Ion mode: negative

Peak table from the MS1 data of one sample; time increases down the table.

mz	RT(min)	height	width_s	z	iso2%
116.093	16.58	1.8e1	19	-	-
115.799	16.58	4.1e0	10	-	-
312.845	16.58	4.1e0	7	-	-
220.820	16.58	3.0e0	11	-	-
167.877	16.58	3.0e0	6	-	-
132.927	16.60	1.4e1	9	-	-
107.025	16.60	2.0e0	7	-	-
135.973	16.60	2.0e0	6	-	-
102.934	16.61	1.3e1	8	-	-
114.935	16.61	1.1e1	23	-	-
159.899	16.61	4.1e0	7	-	-
117.579	16.61	4.1e0	8	-	-
160.893	16.63	5.1e0	7	-	-
125.929	16.63	5.1e0	10	-	-
198.868	16.65	1.4e1	11	-	-
691.528	16.65	5.1e0	5	-	-
172.958	16.65	3.0e0	5	-	-
117.147	16.66	5.1e0	8	-	-
176.851	16.70	7.1e0	7	-	-
268.975	16.70	3.0e0	5	-	-
134.895	16.72	7.2e0	14	-	-
116.481	16.72	3.0e0	14	-	-
280.985	16.73	2.0e0	10	-	-
218.982	16.75	5.1e0	6	-	-
100.086	16.75	4.1e0	6	-	-
222.842	16.77	6.1e0	14	-	-
116.282	16.77	4.1e0	11	-	-
102.164	16.77	3.0e0	7	-	-
111.008	16.77	3.0e0	5	-	-
132.991	16.78	1.1e1	6	-	-
117.795	16.78	6.1e0	5	-	-
381.724	16.78	4.1e0	6	-	-
383.189	16.80	3.0e0	5	-	-
130.997	16.80	3.0e0	6	-	-
113.992	16.82	8.1e0	30	-	-
116.871	16.82	5.1e0	9	-	-
116.696	16.82	4.9e0	13	-	-
715.203	16.83	4.1e0	5	-	-
368.978	16.85	1.1e1	13	-	-
265.150	16.85	6.1e0	9	-	-
100.177	16.85	3.0e0	11	-	-
116.262	16.85	3.0e0	6	-	-
201.854	16.87	1.3e1	9	-	-
180.844	16.87	5.1e0	11	-	-
183.991	16.87	4.1e0	7	-	-
113.489	16.87	4.1e0	5	-	-
125.932	16.89	4.1e0	8	-	-
126.933	16.89	3.0e0	5	-	-
145.921	16.89	3.0e0	5	-	-
294.185	16.90	4.1e0	16	-	-
162.891	16.90	3.0e0	6	-	-
102.935	16.95	7.9e0	18	-	-
113.102	16.95	3.0e0	9	-	-
100.877	16.95	3.0e0	11	-	-
251.053	16.95	3.0e0	7	-	-
293.179	16.97	1.7e1	5	-	-
169.879	16.97	9.1e0	9	-	-
167.880	16.97	7.8e0	12	-	-
123.899	16.97	4.1e0	7	-	-
118.032	16.97	3.0e0	8	-	-
278.771	16.97	2.0e0	9	-	-
116.505	16.99	5.6e0	12	-	-
166.994	16.99	4.8e0	5	-	-
101.064	17.02	5.1e0	10	-	-
637.155	17.04	5.1e0	8	-	-
100.097	17.04	4.1e0	8	-	-
116.658	17.06	3.0e0	12	-	-
137.028	17.06	3.0e0	7	-	-
117.833	17.07	4.1e0	6	-	-
119.059	17.07	3.0e0	8	-	-
297.247	17.09	3.0e0	8	-	-
117.093	17.11	7.1e0	8	-	-
486.290	17.11	4.1e0	7	-	-
295.186	17.11	3.0e0	9	-	-
326.185	17.11	3.0e0	9	-	-
178.843	17.12	1.0e1	21	-	-
184.861	17.12	8.1e0	7	-	-
299.273	17.12	3.0e0	9	-	-
168.992	17.14	8.4e0	24	-	-
113.856	17.14	3.0e0	6	-	-
101.648	17.14	3.0e0	5	-	-
132.927	17.16	1.2e1	18	-	-
116.099	17.16	1.2e1	16	-	-
485.289	17.16	1.0e1	13	-	-
714.204	17.16	8.1e0	11	-	-
113.164	17.16	5.1e0	4	-	-
129.938	17.16	2.0e0	9	-	-
485.273	17.17	9.1e0	9	-	-
131.072	17.17	3.0e0	14	-	-
113.257	17.19	6.1e0	9	-	-
805.217	17.19	5.1e0	7	-	-
158.898	17.19	4.1e0	8	-	-
262.782	17.19	4.1e0	8	-	-
100.179	17.19	3.0e0	4	-	-
425.123	17.21	5.1e0	8	-	-
101.768	17.21	2.0e0	12	-	-
199.851	17.23	1.4e1	22	-	-
1001.251	17.23	7.1e0	11	-	-
256.113	17.23	4.1e0	9	-	-
337.042	17.23	3.0e0	6	-	-
